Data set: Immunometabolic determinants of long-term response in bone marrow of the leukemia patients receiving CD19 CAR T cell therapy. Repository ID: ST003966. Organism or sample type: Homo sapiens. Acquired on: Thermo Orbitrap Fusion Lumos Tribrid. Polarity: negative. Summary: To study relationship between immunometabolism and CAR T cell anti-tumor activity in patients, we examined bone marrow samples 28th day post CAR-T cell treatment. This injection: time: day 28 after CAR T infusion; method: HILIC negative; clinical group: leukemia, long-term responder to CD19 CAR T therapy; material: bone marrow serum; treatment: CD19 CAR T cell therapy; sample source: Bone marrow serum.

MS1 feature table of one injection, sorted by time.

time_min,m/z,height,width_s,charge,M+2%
2.33,312.2545,2.3e5,9,-,-
2.33,222.1581,2.1e5,21,-,-
2.33,524.2788,1.6e5,21,-,-
2.33,98.0247,1.5e5,160,-,-
2.33,199.0071,1.4e5,21,-,-
2.33,275.1265,9.4e4,11,-,-
2.33,474.1194,9.0e4,4,-,-
2.33,245.1031,7.8e4,16,-,-
2.33,257.9472,7.6e4,50,-,-
2.33,313.1196,7.2e4,17,-,-
2.33,332.1949,6.7e4,3,-,-
2.34,294.1793,1.0e6,42,1,-
2.34,172.9580,8.3e5,12,-,-
2.34,155.0018,7.9e5,86,-,-
2.34,256.9609,1.8e5,10,-,-
2.34,178.2963,1.6e5,26,-,-
2.34,111.0312,1.4e5,19,-,-
2.34,175.0513,1.4e5,40,-,-
2.34,171.0663,1.3e5,22,-,-
2.34,211.1339,1.3e5,16,-,-
2.34,100.9259,1.2e5,27,-,-
2.34,173.9575,1.1e5,11,-,-
2.34,243.9920,1.0e5,15,-,-
2.34,185.0819,9.9e4,61,-,-
2.34,270.2075,8.7e4,17,-,-
2.34,232.9790,8.5e4,10,-,-
2.34,195.1391,7.9e4,51,-,-
2.34,353.2163,7.8e4,47,-,-
2.34,353.1989,7.6e4,9,-,-
2.34,212.0023,7.1e4,11,-,-
2.34,271.1916,7.0e4,9,-,-
2.34,172.0978,6.8e4,8,-,-
2.35,242.1762,1.3e6,21,1,-
2.35,253.1445,9.7e5,13,-,-
2.35,148.0404,8.9e5,77,-,-
2.35,163.0765,7.4e5,17,-,-
2.35,246.0749,7.3e5,13,2,-
2.35,202.0510,6.5e5,31,-,-
2.35,283.0799,4.9e5,62,1,-
2.35,303.1602,4.8e5,11,1,-
2.35,232.9247,3.8e5,12,-,-
2.35,265.0634,3.6e5,13,2,-
2.35,165.0417,3.5e5,23,-,-
2.35,114.9492,2.5e5,70,-,-
2.35,288.0088,2.3e5,216,-,-
2.35,310.1744,1.6e5,18,-,-
2.35,171.0775,1.5e5,32,-,-
2.35,214.1448,1.3e5,15,-,-
2.35,299.1491,1.3e5,25,-,-
2.35,290.1762,1.0e5,16,-,-
2.35,249.1860,1.0e5,34,-,-
2.35,157.0367,9.3e4,29,-,-
2.35,221.0308,9.2e4,17,-,-
2.35,116.0353,8.8e4,20,-,-
2.35,247.0727,8.1e4,8,-,-
2.35,269.6282,7.5e4,12,-,-
2.35,193.1598,7.3e4,16,-,-
2.35,259.1705,7.3e4,4,-,-
2.35,152.0353,7.1e4,6,-,-
2.35,226.1449,6.9e4,16,-,-
2.36,480.3100,7.9e5,71,-,-
2.36,220.1469,4.0e5,29,-,-
2.36,217.0423,3.8e5,20,1,-
2.36,158.9451,2.5e5,74,-,-
2.36,159.9427,2.3e5,69,-,-
2.36,302.1092,2.2e5,16,-,-
2.36,305.2156,2.0e5,23,-,-
2.36,255.1140,1.6e5,16,-,-
2.36,244.1376,1.5e5,11,-,-
2.36,269.0820,1.5e5,13,-,-
2.36,118.9921,1.5e5,110,-,-
2.36,556.3530,1.3e5,30,-,-
2.36,351.1637,1.2e5,15,-,-
2.36,187.0513,1.1e5,42,-,-
2.36,461.3125,9.5e4,14,-,-
2.36,233.0570,9.2e4,20,-,-
2.36,276.9657,8.3e4,12,-,-
2.36,383.1092,8.2e4,7,-,-
2.36,209.1546,8.0e4,26,-,-
2.36,157.0507,8.0e4,39,-,-
2.37,172.0880,8.7e5,26,1,-
2.37,216.0778,8.0e5,27,1,-
2.37,140.9863,5.1e5,14,-,-
2.37,230.0618,2.9e5,12,2,-
2.37,86.0247,1.9e5,29,-,-
2.37,159.0663,9.9e4,21,-,-
2.37,115.9207,8.6e4,52,-,-
2.37,178.0439,8.2e4,13,-,-
2.37,114.9899,7.0e4,48,-,-
2.38,94.9807,6.8e5,49,-,-
2.38,225.5614,3.7e5,12,-,-
2.38,230.1479,2.2e5,8,-,-
2.38,224.0746,2.2e5,12,-,-
2.38,471.7287,2.0e5,17,-,-
2.38,224.0679,2.0e5,14,-,-
2.38,146.0459,1.8e5,20,-,-
2.38,310.2389,1.8e5,10,-,-
2.38,294.6195,1.6e5,13,-,-
2.38,254.1481,1.5e5,13,-,-
2.38,121.0444,1.5e5,22,-,-
